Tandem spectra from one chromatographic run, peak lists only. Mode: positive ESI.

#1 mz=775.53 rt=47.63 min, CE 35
<5%: 613.56. >20%: 497.40 519.45.

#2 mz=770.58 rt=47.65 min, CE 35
>20%: 491.51 492.53 519.39 520.37 623.35 627.54 628.62 629.50 725.59 726.74.

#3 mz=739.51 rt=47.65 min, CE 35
<5%: 595.61 695.38 721.44. 5-20%: 596.86 598.49. >20%: 597.51.

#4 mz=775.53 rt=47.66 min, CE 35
>20%: 497.45 519.43.

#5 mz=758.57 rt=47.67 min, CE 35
>20%: 443.35 461.37 479.88 496.41 502.41 599.46 659.70 721.60 739.42 740.45.

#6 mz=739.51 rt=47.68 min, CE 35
<5%: 595.63. 5-20%: 598.45. >20%: 597.45.

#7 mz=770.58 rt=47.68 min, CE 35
>20%: 491.38 492.51 520.34 591.65 609.68 627.58 629.58 725.07 725.69 726.67.

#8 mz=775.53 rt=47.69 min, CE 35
<5%: 520.36 613.56. >20%: 497.45 519.46.

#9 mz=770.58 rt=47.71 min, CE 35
5-20%: 724.41 752.67. >20%: 491.33 492.45 519.57 520.55 623.24 627.61 725.47 726.59.

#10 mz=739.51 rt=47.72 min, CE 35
<5%: 595.64 695.43. 5-20%: 598.54. >20%: 597.47.

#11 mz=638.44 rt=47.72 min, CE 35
<5%: 313.42. 5-20%: 241.20. >20%: 497.45.

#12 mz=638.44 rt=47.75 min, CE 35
<5%: 313.46. 5-20%: 241.30. >20%: 497.42.

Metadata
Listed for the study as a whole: Medicago truncatula, blank sample
Instrument: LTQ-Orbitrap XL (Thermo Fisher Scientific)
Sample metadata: cultivar: Jemalong A17; organism: Medicago truncatula; treatment: 34S-labeled
Title: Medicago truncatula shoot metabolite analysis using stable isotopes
